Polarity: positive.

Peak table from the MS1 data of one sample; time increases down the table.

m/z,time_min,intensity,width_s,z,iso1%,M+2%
596.600,15.77,4.6e1,5,-,-,-
648.649,15.77,4.1e1,4,-,-,-
666.685,15.77,3.4e1,9,-,-,-
637.637,15.77,3.3e1,4,-,-,-
186.987,15.77,3.2e1,9,-,-,-
659.616,15.77,2.5e1,7,-,-,-
528.558,15.77,2.1e1,6,-,-,-
704.681,15.77,2.1e1,5,-,-,-
716.705,15.77,1.6e1,4,-,-,-
599.627,15.77,1.3e1,8,-,-,-
900.802,15.77,1.3e1,5,-,-,-
554.573,15.78,4.7e1,3,-,-,-
676.676,15.78,3.4e1,10,-,-,-
542.568,15.78,2.7e1,5,-,-,-
684.636,15.78,2.6e1,8,-,-,-
645.604,15.78,2.2e1,4,-,-,-
612.639,15.78,2.2e1,5,-,-,-
561.512,15.78,2.0e1,4,-,-,-
687.664,15.78,1.9e1,3,-,-,-
905.746,15.78,1.3e1,6,-,-,-
568.584,15.79,5.0e1,5,-,-,-
540.552,15.79,4.5e1,15,-,-,-
524.516,15.79,4.5e1,3,-,-,-
522.508,15.79,3.9e1,5,-,-,-
546.500,15.79,3.7e1,11,-,-,-
586.527,15.79,3.3e1,5,-,-,-
685.646,15.79,2.1e1,7,-,-,-
932.630,15.79,1.7e1,7,-,-,-
507.475,15.79,1.6e1,4,-,-,-
655.593,15.79,1.6e1,3,-,-,-
138.980,15.79,1.5e1,4,-,-,-
380.333,15.79,1.3e1,6,-,-,-
624.638,15.80,5.5e1,3,-,-,-
536.513,15.80,5.5e1,7,-,-,-
638.650,15.80,5.1e1,4,-,-,-
568.576,15.80,5.0e1,13,-,-,-
396.221,15.80,3.3e1,3,-,-,-
633.608,15.80,3.0e1,9,-,-,-
514.539,15.80,1.9e1,10,-,-,-
728.695,15.80,1.8e1,3,-,-,-
556.475,15.80,1.8e1,4,-,-,-
429.401,15.80,1.8e1,5,-,-,-
562.537,15.80,5.7e1,18,-,-,-
619.599,15.80,3.6e1,13,-,-,-
574.528,15.80,3.4e1,4,-,-,-
861.490,15.80,2.3e1,12,-,-,-
354.198,15.80,2.2e1,4,-,-,-
530.461,15.80,1.7e1,5,-,-,-
453.781,15.80,1.7e1,6,-,-,-
100.957,15.80,1.5e1,6,-,-,-
636.633,15.81,5.4e1,5,-,-,-
536.522,15.81,5.1e1,14,-,-,-
397.215,15.81,5.1e1,5,1,38,-
582.596,15.81,4.7e1,15,-,-,-
526.537,15.81,4.6e1,7,-,-,-
605.574,15.81,3.2e1,8,-,-,-
678.681,15.81,3.1e1,6,-,-,-
413.268,15.81,3.1e1,6,-,-,-
284.915,15.81,2.6e1,15,-,-,-
115.967,15.81,2.4e1,11,-,-,-
704.710,15.81,1.9e1,3,-,-,-
483.470,15.81,1.1e1,6,-,-,-
648.636,15.82,4.9e1,4,-,-,-
646.628,15.82,4.6e1,34,-,-,-
567.562,15.82,3.8e1,4,-,-,-
672.635,15.82,2.7e1,5,-,-,-
732.728,15.82,1.2e1,4,-,-,-
662.655,15.83,4.3e1,5,-,-,-
539.541,15.83,3.3e1,3,-,-,-
589.544,15.83,2.8e1,4,-,-,-
628.582,15.83,2.6e1,3,-,-,-
511.511,15.83,2.0e1,3,-,-,-
747.574,15.83,1.8e1,5,-,-,-
610.621,15.84,4.3e1,14,-,-,-
609.617,15.84,3.4e1,7,-,-,-
142.993,15.84,2.8e1,6,-,-,-
112.091,15.84,1.7e1,8,-,-,-
549.520,15.85,3.2e1,7,-,-,-
659.623,15.85,2.8e1,3,-,-,-
601.531,15.85,2.4e1,4,-,-,-
856.539,15.85,2.1e1,7,-,-,-
668.618,15.85,2.1e1,5,-,-,-
313.236,15.85,1.6e1,9,-,-,-
441.329,15.85,1.4e1,3,-,-,-
141.954,15.85,1.2e1,5,-,-,-
341.265,15.85,1.1e1,7,-,-,-
634.628,15.86,5.6e1,14,1,56,-
632.613,15.86,5.6e1,29,-,-,-
692.689,15.86,3.0e1,3,-,-,-
518.465,15.86,2.8e1,3,-,-,-
487.365,15.86,1.7e1,8,-,-,-
286.913,15.86,1.5e1,6,-,-,-
380.330,15.86,1.3e1,5,-,-,-
170.104,15.86,1.2e1,5,-,-,-
102.089,15.86,1.1e1,4,-,-,-
105.956,15.86,1.1e1,7,-,-,-
538.534,15.86,5.5e1,18,-,-,-
595.594,15.86,3.8e1,8,-,-,-
510.500,15.86,3.6e1,12,-,-,-
555.563,15.86,3.4e1,4,-,-,-
671.619,15.86,2.0e1,11,-,-,-
679.677,15.86,2.0e1,6,-,-,-
687.651,15.86,1.8e1,5,-,-,-
512.516,15.87,3.1e1,11,-,-,-
575.537,15.87,3.1e1,13,-,-,-
631.589,15.87,2.4e1,2,-,-,-
528.426,15.87,1.5e1,9,-,-,-
498.501,15.88,4.3e1,5,-,-,-
384.351,15.88,3.0e1,3,-,-,-
535.503,15.88,2.6e1,15,-,-,-
245.882,15.88,2.4e1,5,-,-,-
758.539,15.88,1.0e1,10,-,-,-
540.552,15.89,5.3e1,7,-,-,-
675.654,15.89,3.1e1,8,-,-,-
704.680,15.89,2.9e1,3,-,-,-
690.687,15.89,2.6e1,3,-,-,-
611.626,15.89,2.3e1,5,-,-,-
528.546,15.89,1.8e1,4,-,-,-
746.584,15.89,1.2e1,7,-,-,-
662.666,15.90,4.8e1,6,-,-,-
660.637,15.90,4.6e1,20,-,-,-
588.556,15.90,4.1e1,4,-,-,-
600.552,15.90,3.6e1,11,-,-,-
577.547,15.90,3.3e1,13,-,-,-
656.619,15.90,2.9e1,10,-,-,-
407.335,15.90,2.4e1,3,-,-,-
573.501,15.90,2.4e1,5,-,-,-
101.012,15.90,1.4e1,7,-,-,-
102.126,15.90,1.3e1,4,-,-,-
582.600,15.91,5.4e1,6,-,-,-
522.507,15.91,4.2e1,4,-,-,-
563.536,15.91,3.5e1,16,-,-,-
647.630,15.91,3.5e1,4,-,-,-
546.497,15.91,3.4e1,13,-,-,-
692.708,15.91,3.4e1,9,1,49,-
494.470,15.91,3.0e1,6,1,47,-
182.193,15.91,2.9e1,13,-,-,-
529.434,15.91,1.6e1,4,-,-,-
638.652,15.91,4.3e1,8,-,-,-
678.690,15.91,3.9e1,7,-,-,-
643.593,15.91,3.0e1,6,-,-,-
725.688,15.91,1.3e1,5,-,-,-
605.584,15.92,3.8e1,9,-,-,-
520.484,15.92,2.7e1,19,-,-,-
597.608,15.92,2.5e1,8,-,-,-
506.466,15.92,2.1e1,4,-,-,-
521.499,15.92,1.4e1,3,-,-,-
114.016,15.92,1.4e1,12,-,-,-
716.200,15.92,1.1e1,4,-,-,-
593.577,15.93,3.8e1,13,-,-,-
339.345,15.93,2.8e1,4,-,-,-
628.587,15.93,2.7e1,3,-,-,-
186.980,15.93,2.5e1,4,-,-,-
407.325,15.93,2.5e1,5,-,-,-
482.470,15.93,2.1e1,4,-,-,-
699.653,15.93,1.9e1,3,-,-,-
722.734,15.93,1.6e1,4,-,-,-
408.344,15.93,1.2e1,3,-,-,-
750.512,15.93,1.2e1,3,-,-,-
618.596,15.94,5.7e1,18,-,-,-
660.649,15.94,4.3e1,6,-,-,-
631.602,15.94,3.7e1,5,-,-,-
635.615,15.94,3.2e1,8,-,-,-
585.512,15.94,2.4e1,4,-,-,-
679.696,15.94,2.3e1,5,-,-,-
656.597,15.94,2.3e1,5,-,-,-
615.559,15.94,2.2e1,5,-,-,-
558.496,15.94,2.1e1,4,-,-,-
684.645,15.94,2.0e1,4,-,-,-
861.487,15.94,1.9e1,4,-,-,-
526.430,15.94,1.4e1,3,-,-,-
464.401,15.94,9.5e0,4,-,-,-
562.526,15.95,5.1e1,8,-,-,-
609.618,15.95,3.1e1,8,-,-,-
570.591,15.95,3.1e1,9,-,-,-
685.630,15.95,2.1e1,3,-,-,-
790.627,15.95,1.4e1,6,-,-,-
124.090,15.95,1.0e1,8,-,-,-
604.571,15.96,4.9e1,6,-,-,-
624.636,15.96,4.1e1,5,-,-,-
674.657,15.96,3.6e1,7,-,-,-
623.621,15.96,3.5e1,3,-,-,-
686.659,15.96,3.4e1,5,-,-,-
553.543,15.96,3.3e1,7,-,-,-
905.746,15.96,1.9e1,6,-,-,-
523.362,15.96,1.6e1,5,-,-,-
533.478,15.96,1.5e1,4,-,-,-
526.527,15.97,3.9e1,13,-,-,-
621.604,15.97,3.9e1,6,-,-,-
692.694,15.97,3.6e1,7,-,-,-
690.684,15.97,2.9e1,9,1,57,-
285.306,15.97,2.8e1,5,-,-,-
689.657,15.97,2.6e1,5,-,-,-
575.527,15.97,2.6e1,8,-,-,-
217.107,15.97,1.6e1,8,-,-,-
744.723,15.97,1.4e1,6,-,-,-
470.462,15.97,1.2e1,4,-,-,-
649.644,15.97,3.9e1,15,-,-,-
658.622,15.97,3.7e1,9,-,-,-
927.236,15.97,2.1e1,8,-,-,-
634.616,15.98,5.6e1,5,-,-,-
651.643,15.98,3.8e1,4,-,-,-
146.985,15.98,3.5e1,14,-,-,-
413.281,15.98,3.0e1,5,-,-,-
736.678,15.98,1.9e1,4,-,-,-
506.475,15.98,1.8e1,4,-,-,-
751.511,15.98,1.7e1,5,-,-,-
500.511,15.98,1.4e1,7,-,-,-
568.585,15.99,5.5e1,11,-,-,-
558.510,15.99,2.4e1,6,-,-,-
112.089,15.99,2.2e1,6,-,-,-
676.663,16.00,4.3e1,7,-,-,-
621.614,16.00,3.6e1,6,-,-,-
647.620,16.00,3.5e1,8,-,-,-
680.703,16.00,2.9e1,11,-,-,-
617.442,16.00,2.3e1,5,-,-,-
715.194,16.00,1.9e1,7,1,58,-
900.802,16.00,1.7e1,5,-,-,-
526.416,16.00,1.4e1,3,-,-,-
666.684,16.01,3.9e1,5,-,-,-
284.916,16.01,2.4e1,11,-,-,-
547.501,16.01,2.1e1,8,-,-,-
136.024,16.01,1.6e1,4,-,-,-
101.509,16.01,1.5e1,11,-,-,-
742.725,16.01,1.4e1,3,-,-,-
726.685,16.01,1.4e1,13,-,-,-
600.422,16.02,4.1e1,5,-,-,-
619.597,16.02,3.7e1,4,-,-,-
672.648,16.02,3.2e1,3,-,-,-
586.540,16.02,3.1e1,5,-,-,-
637.634,16.02,3.0e1,10,-,-,-
928.245,16.02,1.6e1,7,-,-,-
507.463,16.02,1.5e1,9,-,-,-
581.585,16.02,4.3e1,23,-,-,-
560.515,16.02,3.6e1,11,-,-,-
525.530,16.02,2.2e1,7,-,-,-
250.185,16.02,2.1e1,5,-,-,-
511.507,16.02,1.9e1,6,-,-,-
556.458,16.02,1.7e1,4,-,-,-
389.269,16.02,1.3e1,4,-,-,-
662.648,16.03,5.1e1,7,-,-,-
644.614,16.03,3.9e1,5,-,-,-
605.574,16.03,3.8e1,8,-,-,-
549.513,16.03,3.6e1,10,-,-,-
508.485,16.03,3.5e1,14,-,-,-
577.548,16.03,3.1e1,5,-,-,-
349.281,16.03,2.7e1,4,-,-,-
663.664,16.03,2.5e1,5,-,-,-
339.350,16.03,2.3e1,5,-,-,-
626.554,16.03,2.1e1,5,-,-,-
514.534,16.03,1.6e1,2,-,-,-
550.535,16.04,5.3e1,17,-,-,-
630.594,16.04,4.5e1,14,-,-,-
293.287,16.04,3.6e1,4,-,-,-
684.628,16.04,2.7e1,3,-,-,-
670.630,16.04,2.6e1,11,-,-,-
718.721,16.04,2.3e1,12,-,-,-
664.665,16.05,4.6e1,14,-,-,-
591.564,16.05,4.3e1,11,-,-,-
660.644,16.05,4.2e1,4,-,-,-
678.681,16.05,4.1e1,18,-,-,-
146.986,16.05,4.1e1,4,-,-,-
652.679,16.05,4.0e1,5,-,-,-
674.642,16.05,3.9e1,4,-,-,-
525.519,16.05,2.6e1,4,-,-,-
521.489,16.05,2.3e1,3,-,-,-
341.270,16.05,1.8e1,5,-,-,-
102.131,16.05,1.5e1,8,-,-,-
101.010,16.05,1.2e1,12,-,-,-
562.535,16.06,5.0e1,28,-,-,-
596.596,16.06,4.5e1,5,-,-,-
574.533,16.06,3.8e1,16,-,-,-
661.633,16.06,3.3e1,6,-,-,-
589.553,16.06,3.3e1,11,-,-,-
492.444,16.06,2.3e1,12,-,-,-
559.501,16.06,2.1e1,3,-,-,-
443.335,16.06,1.5e1,6,-,-,-
704.702,16.07,3.0e1,4,-,-,-
611.633,16.07,2.5e1,4,-,-,-
714.677,16.07,2.1e1,8,-,-,-
648.636,16.08,5.2e1,13,-,-,-
650.659,16.08,5.0e1,12,-,-,-
647.632,16.08,3.1e1,5,-,-,-
537.517,16.08,3.0e1,25,-,-,-
607.599,16.09,4.9e1,9,-,-,-
551.535,16.09,3.7e1,12,-,-,-
623.624,16.09,3.7e1,5,-,-,-
584.616,16.09,2.5e1,8,-,-,-
927.236,16.09,2.3e1,7,-,-,-
732.735,16.09,2.1e1,10,-,-,-
484.495,16.09,1.9e1,3,-,-,-
480.457,16.09,1.9e1,5,-,-,-
521.478,16.09,1.8e1,4,-,-,-
415.293,16.09,1.6e1,4,-,-,-
505.442,16.09,1.5e1,4,-,-,-
102.093,16.09,1.4e1,4,-,-,-
740.677,16.09,1.4e1,5,-,-,-
149.936,16.09,9.1e0,5,-,-,-
674.660,16.10,4.2e1,5,-,-,-
631.591,16.10,4.2e1,12,-,-,-
635.628,16.10,4.1e1,9,-,-,-
565.556,16.10,3.4e1,3,-,-,-
663.653,16.10,3.3e1,5,-,-,-
532.488,16.10,2.5e1,11,-,-,-
507.474,16.10,1.9e1,4,-,-,-
112.088,16.10,1.8e1,8,-,-,-
790.587,16.10,1.4e1,7,-,-,-
440.348,16.10,1.2e1,4,-,-,-
624.630,16.11,5.7e1,9,-,-,-
590.574,16.11,5.5e1,5,-,-,-
243.888,16.11,4.2e1,17,-,-,-
680.674,16.11,3.2e1,5,-,-,-
684.643,16.11,3.1e1,3,-,-,-
702.693,16.11,2.9e1,4,-,-,-
413.273,16.11,2.8e1,5,-,-,-
585.506,16.11,1.7e1,4,-,-,-
599.519,16.11,1.7e1,4,-,-,-
638.655,16.12,3.8e1,13,-,-,-
579.568,16.12,3.8e1,23,-,-,-
535.506,16.12,2.6e1,2,-,-,-
677.688,16.12,2.2e1,3,-,-,-
751.527,16.12,1.8e1,6,-,-,-
459.355,16.12,1.3e1,5,-,-,-
595.587,16.13,4.3e1,4,-,-,-
704.690,16.13,4.3e1,6,-,-,-
645.601,16.13,3.7e1,5,-,-,-
617.575,16.13,3.3e1,19,-,-,-
401.287,16.13,2.6e1,24,-,-,-
102.129,16.13,2.1e1,25,-,-,-
685.632,16.13,1.8e1,7,-,-,-
509.485,16.13,1.6e1,6,-,-,-
775.604,16.13,1.5e1,5,-,-,-
393.305,16.13,1.5e1,4,-,-,-
136.026,16.13,1.5e1,12,-,-,-
513.526,16.13,1.2e1,8,-,-,-
721.735,16.13,1.1e1,3,-,-,-
660.641,16.13,4.6e1,3,-,-,-
657.595,16.13,3.7e1,7,-,-,-
553.542,16.13,3.2e1,6,-,-,-
496.482,16.13,3.1e1,7,-,-,-
520.483,16.13,2.6e1,6,-,-,-
705.683,16.13,2.2e1,5,-,-,-
223.996,16.13,2.2e1,3,-,-,-
665.431,16.13,1.8e1,7,-,-,-
478.433,16.13,1.6e1,5,-,-,-
752.722,16.13,1.2e1,3,-,-,-
776.696,16.13,1.1e1,4,-,-,-
105.959,16.14,1.2e1,9,-,-,-
115.969,16.14,1.1e1,5,-,-,-
534.511,16.15,3.2e1,3,-,-,-
642.588,16.15,3.0e1,6,-,-,-
671.615,16.15,3.0e1,5,-,-,-
712.668,16.15,2.4e1,3,-,-,-
217.111,16.15,2.1e1,6,-,-,-
113.017,16.15,2.0e1,8,-,-,-
440.358,16.15,1.8e1,6,-,-,-
544.481,16.15,1.7e1,4,-,-,-
407.341,16.15,1.6e1,3,-,-,-
577.545,16.16,3.5e1,4,-,-,-
665.670,16.16,3.0e1,4,-,-,-
563.527,16.16,3.0e1,4,-,-,-
683.610,16.16,2.7e1,6,-,-,-
498.509,16.16,2.4e1,5,-,-,-
650.652,16.17,5.6e1,21,-,-,-
605.572,16.17,4.9e1,10,-,-,-
540.546,16.17,4.6e1,13,-,-,-
623.623,16.17,4.3e1,7,-,-,-
658.624,16.17,3.9e1,6,-,-,-
539.533,16.17,2.8e1,4,-,-,-
401.294,16.17,2.7e1,6,-,-,-
587.530,16.17,2.7e1,9,-,-,-
570.598,16.17,2.4e1,5,-,-,-
698.643,16.17,2.3e1,3,-,-,-
528.545,16.17,2.1e1,9,-,-,-
905.742,16.17,1.9e1,3,-,-,-
625.545,16.17,1.7e1,5,-,-,-
327.253,16.17,1.5e1,4,-,-,-
715.674,16.17,1.4e1,4,-,-,-
468.447,16.17,1.4e1,5,-,-,-
856.529,16.17,1.0e1,4,-,-,-
616.587,16.18,5.0e1,17,-,-,-
637.641,16.18,3.2e1,4,-,-,-
510.501,16.18,3.1e1,7,-,-,-
310.315,16.18,3.0e1,4,-,-,-
357.259,16.18,2.7e1,5,-,-,-
480.443,16.18,2.1e1,7,-,-,-
653.682,16.18,2.0e1,4,-,-,-
588.550,16.19,4.1e1,4,-,-,-
182.195,16.19,3.6e1,18,-,-,-
707.499,16.19,2.0e1,4,-,-,-
684.660,16.19,1.9e1,3,-,-,-
702.541,16.19,1.3e1,4,-,-,-
630.592,16.19,4.7e1,22,-,-,-
664.669,16.19,4.6e1,4,-,-,-
644.615,16.19,4.1e1,5,-,-,-
649.640,16.19,3.9e1,15,-,-,-
628.574,16.19,3.6e1,12,-,-,-
534.501,16.19,3.4e1,4,-,-,-
656.611,16.19,3.2e1,16,-,-,-
702.680,16.19,2.8e1,5,-,-,-
